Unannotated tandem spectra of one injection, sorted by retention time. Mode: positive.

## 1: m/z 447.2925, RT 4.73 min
high: 447.292 | mid: 116.076 198.908 200.940 212.943 304.939 359.298 396.412 | low: 117.998 156.041 160.044 169.104 198.012 255.093 260.830 261.119 269.077 270.926 271.044 272.115 277.980 281.114 303.178 329.198 371.020 387.237 430.314 445.274

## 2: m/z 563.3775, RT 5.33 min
high: 563.377 | mid: 518.043 | low: 111.870 123.958 130.062 131.012 140.069 159.113 203.008 253.005 273.024 302.898 359.057 402.798 403.936 412.051 414.909 424.478 429.131 464.269 492.743 500.259 517.356 528.826 536.230

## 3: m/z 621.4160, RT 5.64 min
high: 621.420 | mid: 117.072 156.113 185.042 187.109 334.107 370.763 385.900 396.028 441.306 455.215 475.957 475.987 494.889 503.162 514.966 515.110 525.043 558.040 573.163 | low: 276.788 327.804 416.781 456.981 472.870 594.973 618.143 619.152

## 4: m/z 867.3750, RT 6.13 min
high: 453.170 | mid: 159.138 345.662 362.027 393.323 404.879 437.199 454.169 455.170 611.150 738.012 832.263 | low: 135.132 204.091 262.908 303.161 317.043 388.983 453.072 453.270 518.758 558.947 559.116 627.011 684.103 735.045 791.061 817.386

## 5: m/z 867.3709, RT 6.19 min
high: 453.166 | mid: 454.172 455.165 | low: 201.053 325.053 387.996 437.194 448.767 448.910 451.462 453.254 454.232 455.780 456.180 456.234 457.182 457.807 465.104 507.828 569.145 644.267 684.936 731.090 738.952 756.127 771.145 808.884

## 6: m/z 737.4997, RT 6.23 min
high: 737.502 | low: 153.093 158.980 169.091 213.126 217.126 219.090 221.125 287.125 312.834 344.211 388.239 399.907 437.274 449.019 544.487 550.259 560.038 582.659 592.924 593.069 622.123 669.021 671.348 677.035 680.215 694.060 721.030

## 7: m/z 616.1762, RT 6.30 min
high: 616.176 | mid: 557.165 558.166 | low: 161.004 261.122 303.112 319.245 340.162 355.072 357.157 363.254 368.841 389.693 413.088 451.225 498.152 499.148 517.093 519.292 527.058 543.143 555.163 559.152 559.185 601.191 608.588 613.201 614.182

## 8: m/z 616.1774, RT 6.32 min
high: 616.176 | mid: 557.166 558.166 | low: 118.087 125.083 142.941 165.037 223.142 245.140 253.138 282.953 304.807 392.890 434.099 436.969 498.145 498.185 529.141 555.177 555.901 556.023 557.017 559.187 572.174 577.540 601.117 602.179 614.179

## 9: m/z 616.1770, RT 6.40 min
high: 616.177 | mid: 557.165 558.163 | low: 117.994 195.169 250.208 333.156 347.838 419.154 454.101 484.013 498.149 500.481 523.450 539.167 542.031 543.159 545.132 547.506 555.168 556.163 557.338 557.694 559.169 581.478 589.193 592.749 614.183

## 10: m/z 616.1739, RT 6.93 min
high: 616.174 | mid: 557.159 558.166 | low: 149.066 281.173 297.988 303.156 347.026 373.170 396.102 422.370 434.955 448.041 451.097 469.244 476.775 484.165 498.148 504.352 520.356 540.235 543.159 555.121 556.279 559.154 570.162 607.590 614.186

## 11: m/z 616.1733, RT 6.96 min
high: 616.176 | mid: 557.162 614.173 | low: 184.076 186.910 202.959 203.124 221.095 314.168 319.223 357.142 371.169 394.834 443.065 461.770 465.571 471.120 501.299 543.703 555.029 555.176 557.054 558.167 573.415 580.548 601.146 602.160 612.408

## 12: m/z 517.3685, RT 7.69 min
high: 517.367 | mid: 97.990 112.051 177.117 187.016 241.139 242.895 251.048 253.980 258.262 272.112 348.328 404.360 473.389 473.869 | low: 164.914 200.036 243.109 290.788 313.218 331.199 339.213 347.212 387.820 414.317 430.268 445.295 448.295

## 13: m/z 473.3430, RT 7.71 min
high: 473.341 | mid: 140.068 242.288 418.955 | low: 159.115 166.921 173.017 183.106 211.059 230.084 240.987 283.843 307.303 315.254 318.226 329.202 333.123 339.213 357.161 358.341 369.215 390.011 392.074 403.001 428.768 436.305 469.004 471.241

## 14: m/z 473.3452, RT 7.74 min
high: 473.344 | mid: 105.074 | low: 109.103 126.020 131.093 133.926 183.176 233.231 252.164 253.140 259.903 260.862 289.822 319.127 329.194 345.229 353.660 357.228 359.045 369.142 379.154 414.264 415.256 438.233 457.334 470.973 471.012 471.392

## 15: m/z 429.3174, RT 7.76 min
high: 429.316 | mid: 325.350 | low: 81.075 85.101 86.107 124.931 136.924 156.998 163.015 165.044 183.106 189.033 229.123 237.135 247.095 275.153 280.161 311.832 313.101 322.209 324.336 355.224 367.318 371.157 376.314 390.046 393.039 408.073

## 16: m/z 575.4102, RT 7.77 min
high: 575.412 | mid: 139.117 182.987 203.089 397.152 415.122 521.164 | low: 130.087 236.925 242.288 273.185 287.900 341.218 364.702 370.870 386.188 386.305 393.244 399.254 403.240 421.856 429.278 457.295 461.257 479.140 494.181 504.455 573.357

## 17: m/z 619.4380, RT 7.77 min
high: 619.437 | mid: 85.030 123.076 127.078 156.147 173.074 184.072 184.094 291.198 291.228 292.145 304.116 341.251 478.331 486.075 558.159 575.177 617.163 | low: 225.279 242.158 303.274 307.244 319.255 343.222 387.177 487.175 582.715 616.171

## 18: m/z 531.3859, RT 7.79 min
high: 531.387 | mid: 140.064 143.079 198.854 215.022 216.134 220.056 229.127 234.149 242.282 246.227 281.124 355.213 368.966 401.207 495.123 529.346 529.671 | low: 143.013 163.112 175.115 220.133 293.792 352.917 366.005 385.170 469.323 513.001

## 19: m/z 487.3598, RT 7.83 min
high: 487.358 | mid: 102.066 149.934 197.129 198.922 210.147 254.909 305.154 305.245 371.162 396.183 409.131 433.276 | low: 109.102 133.102 140.971 167.040 207.098 215.057 223.140 227.871 269.959 321.208 323.893 371.032 375.190 426.274

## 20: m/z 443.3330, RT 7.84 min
high: 443.335 | mid: 95.094 107.971 140.999 167.055 181.124 194.123 235.102 260.006 394.969 | low: 118.918 162.131 222.881 227.091 250.872 251.193 265.049 275.104 311.195 323.189 339.217 341.197 348.896 376.242 399.236 426.356 437.182 441.215

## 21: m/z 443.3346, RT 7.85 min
high: 443.334 | mid: 111.045 150.124 224.061 293.087 295.116 401.005 | low: 86.096 165.090 169.119 171.025 173.064 184.070 194.115 195.102 206.175 208.135 232.979 237.216 265.198 311.289 329.249 335.278 351.157 357.232 373.248 399.231 411.155

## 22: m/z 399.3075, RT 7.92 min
high: 399.308 | mid: 135.005 151.094 263.175 296.288 343.217 | low: 80.945 121.100 127.116 133.102 213.128 272.118 297.284 297.313 300.194 315.190 337.260 338.334 397.223

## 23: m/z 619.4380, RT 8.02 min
high: 619.437 | mid: 48.000 90.983 179.056 184.067 210.012 223.145 283.254 306.857 311.124 316.979 321.247 351.212 358.224 365.108 411.235 414.268 448.349 448.724 453.279 475.332 550.957 555.708 616.305 617.181 617.460 | low: 513.194 548.012

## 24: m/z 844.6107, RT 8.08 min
high: 184.074 | mid: 87.042 113.101 114.929 184.213 185.077 204.082 208.003 228.027 280.917 283.890 292.142 293.305 367.311 588.290 634.580 659.597 660.612 661.474 663.643 728.382 841.577 842.651 844.605 | low: 393.355 422.310 661.575 712.451

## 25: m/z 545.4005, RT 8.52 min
high: 545.400 | low: 164.927 168.902 170.999 197.062 214.151 220.942 232.003 233.049 266.955 284.178 291.229 329.227 337.068 365.287 387.197 395.301 429.127 430.903 431.056 444.972 457.262 475.263 481.650 486.400 491.296 543.314 543.462

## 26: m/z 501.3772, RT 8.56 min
high: 501.374 | mid: 197.076 | low: 50.027 110.916 161.138 167.830 176.048 196.067 199.057 226.158 242.289 283.260 291.211 294.147 313.197 338.837 375.198 377.022 377.775 387.652 396.168 427.342 436.331 439.247 445.363 457.271 494.064 496.001

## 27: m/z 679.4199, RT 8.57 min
high: 679.420 | mid: 677.416 | low: 83.049 133.107 176.063 184.071 200.096 216.923 226.951 242.298 267.125 302.822 303.303 328.035 347.298 349.268 366.866 367.095 401.292 405.240 413.263 441.846 451.310 480.270 489.259 580.507 596.706 618.342

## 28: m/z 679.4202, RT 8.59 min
high: 679.419 | low: 137.099 146.060 176.066 184.077 260.227 261.113 267.117 306.177 323.189 324.184 348.703 378.335 401.232 415.181 416.182 418.167 456.668 468.464 473.250 490.245 496.825 531.395 551.333 553.912 607.006 642.851 677.399

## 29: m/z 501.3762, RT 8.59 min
high: 501.379 | mid: 96.081 241.062 247.012 283.259 453.264 | low: 169.089 177.112 179.051 186.020 195.064 197.082 223.061 239.115 242.924 282.276 298.143 313.190 326.690 330.293 359.039 405.296 444.340 456.303 457.272 498.408

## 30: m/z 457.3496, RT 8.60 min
high: 457.351 | low: 120.002 121.105 127.002 139.118 173.088 177.094 226.009 231.139 283.078 325.211 353.348 358.139 367.320 401.245 406.045 411.277 419.123 425.106 436.356 454.254 455.340

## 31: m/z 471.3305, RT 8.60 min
high: 471.329 | mid: 51.992 85.100 119.048 137.067 143.092 163.966 164.932 171.116 175.015 181.119 191.018 191.062 203.051 251.052 325.229 335.308 337.025 344.344 349.305 361.325 363.251 387.214 387.973 413.231 | low: 165.089 218.849 284.273

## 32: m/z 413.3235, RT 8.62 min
high: 413.323 | mid: 342.042 | low: 142.158 149.129 153.122 161.100 172.058 177.135 200.869 203.022 209.934 235.904 269.831 313.211 321.286 327.083 328.081 330.039 333.181 353.111 388.000 397.327 399.907 409.665 411.199 411.252 411.376

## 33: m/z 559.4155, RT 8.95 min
high: 559.422 | mid: 111.043 124.038 172.980 203.087 221.814 226.948 242.285 264.846 273.093 301.071 335.193 357.236 360.939 363.235 372.883 387.257 478.276 523.269 557.402 | low: 168.074 184.068 315.103 346.209 389.293 393.056 491.001 499.259

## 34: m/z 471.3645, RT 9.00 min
high: 471.361 | mid: 137.066 177.170 469.282 | low: 162.904 195.094 206.035 259.141 267.141 277.265 280.082 301.205 303.157 363.182 368.894 406.325 411.325 415.990 425.306 426.303 453.309 461.194 469.327 469.337 469.405

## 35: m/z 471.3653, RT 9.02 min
high: 471.364 | mid: 95.086 135.114 136.049 142.946 145.072 219.199 295.061 387.401 390.176 | low: 52.960 124.945 141.087 151.021 184.073 209.108 221.131 237.112 276.226 285.239 307.102 347.123 396.852 409.134 423.979 433.366 455.339 469.754

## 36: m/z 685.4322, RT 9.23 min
high: 685.434 | mid: 115.073 117.091 133.083 140.957 173.118 175.132 184.076 184.888 191.124 199.008 239.237 247.214 297.147 299.155 302.831 310.234 313.136 327.224 371.226 407.254 407.294 486.246 546.984 619.403 630.415 | low: 352.293 355.202

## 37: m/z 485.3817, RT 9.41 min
high: 485.381 | mid: 105.084 135.008 195.180 260.067 263.025 479.938 | low: 139.089 151.085 228.231 283.258 417.281 424.074 447.316 479.512 482.324 483.357

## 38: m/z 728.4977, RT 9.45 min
high: 685.434 686.438 | mid: 87.043 117.093 145.079 174.096 175.128 183.209 184.075 186.124 199.124 273.199 339.298 366.326 372.957 380.244 398.815 417.334 547.651 563.549 593.854 604.398 685.500 687.129 687.442 709.045 725.502 728.488

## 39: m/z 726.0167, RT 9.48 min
high: 685.436 | mid: 186.122 233.170 686.440 687.437 688.443 | low: 87.045 115.077 117.098 176.141 190.896 210.116 215.143 216.141 258.169 273.185 302.206 308.263 349.264 385.190 389.238 455.805 488.595 524.843 663.481 682.301 683.480 723.426

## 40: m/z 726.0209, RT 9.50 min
high: 685.436 686.438 | mid: 157.104 175.133 186.123 599.508 | low: 117.092 157.125 159.138 203.093 215.141 244.162 264.176 273.182 279.128 298.135 302.710 307.199 331.210 448.296 571.661 589.878 663.445 666.140 683.490 687.439 724.428 724.504

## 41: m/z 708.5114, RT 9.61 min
high: 607.393 663.451 | mid: 101.074 108.103 140.959 190.196 292.227 311.177 364.179 365.188 381.309 439.215 440.254 495.262 496.325 497.265 545.359 551.327 552.335 552.394 553.331 608.390 609.389 637.999 664.459 665.457 705.439 706.510

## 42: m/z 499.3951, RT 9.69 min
high: 499.395 | mid: 168.076 184.071 184.884 216.116 240.229 245.183 282.826 311.131 313.017 315.145 427.238 456.059 496.748 496.814 497.331 | low: 185.887 210.032 235.974 243.050 319.166 342.836 349.928 359.038 386.310 427.386 445.278 462.253

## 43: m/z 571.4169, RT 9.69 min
high: 571.416 | mid: 87.047 95.086 149.056 161.054 162.903 163.079 183.205 189.101 207.104 235.065 281.060 283.171 284.141 307.262 312.324 337.210 361.180 377.210 407.054 478.819 487.325 516.022 524.373 525.252 554.299 568.399 569.390

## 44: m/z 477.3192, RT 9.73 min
high: 477.319 | mid: 105.035 111.114 123.044 151.073 153.054 165.126 181.126 203.025 206.127 227.178 234.110 242.846 243.199 286.274 293.169 323.089 345.219 365.193 365.265 366.190 366.257 375.290 384.652 385.291 450.250 475.327 475.369

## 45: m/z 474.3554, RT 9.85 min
high: 474.353 | mid: 84.045 149.025 163.902 234.146 362.228 363.231 472.332 | low: 80.950 131.005 140.957 167.125 171.015 171.066 172.069 186.082 187.082 197.079 197.109 215.072 250.107 252.108 264.096 309.161 336.050 357.236 415.285 471.326

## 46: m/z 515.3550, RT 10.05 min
high: 515.355 | mid: 140.959 347.142 512.565 513.371 513.409 | low: 93.071 181.954 253.138 282.820 284.809 327.826 332.971 333.163 371.245 404.248 411.276 429.003 443.305 457.321 469.330 470.305 472.801 489.821 495.318 497.502 513.312 513.452

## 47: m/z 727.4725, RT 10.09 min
high: 685.436 686.439 | mid: 687.450 727.474 | low: 87.045 110.107 117.087 120.964 134.090 203.126 225.930 229.145 261.165 279.088 284.806 287.213 288.197 290.717 389.348 599.500 603.533 668.790 683.979 685.706 688.444 703.443 724.808 725.502

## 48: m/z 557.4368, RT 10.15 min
high: 557.436 | low: 117.076 128.068 151.075 157.105 184.880 190.896 205.109 231.044 234.989 284.803 304.196 349.129 357.277 363.219 375.370 411.252 457.283 467.443 485.309 486.803 490.723 515.345 517.979 544.472 554.889 555.373 555.826

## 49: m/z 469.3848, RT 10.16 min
high: 469.385 | low: 118.972 138.071 184.894 209.151 211.102 214.172 266.170 267.992 283.261 301.187 330.892 352.331 353.264 373.309 381.325 385.833 422.310 422.763 424.810 426.364 427.263 452.369 464.212 465.164 466.322 467.301 467.340

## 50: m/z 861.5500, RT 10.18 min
high: 415.176 471.237 527.297 | mid: 163.114 416.177 472.240 528.303 563.226 581.237 582.245 619.291 620.292 637.302 638.309 675.354 731.415 732.417 | low: 205.127 219.181 229.136 267.116 564.232 583.370 639.424 694.380 733.432 843.552 861.544

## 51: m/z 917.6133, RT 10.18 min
high: 415.176 471.238 527.301 637.297 | mid: 416.179 472.241 528.300 529.297 563.228 581.237 582.240 619.290 638.309 639.310 639.426 675.352 693.360 694.369 731.412 732.421 749.437 | low: 416.720 583.350 621.300 676.352 677.357 695.369 733.411

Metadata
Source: Mus musculus
Mass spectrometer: maXis
Sample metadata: sex: female; extract: ethanol-water (9:1); health: healthy; method: extraction ethanol-water (9:1); C18 positive ESI; genotype: specific pathogen free
Data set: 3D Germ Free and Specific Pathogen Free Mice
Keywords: mouse
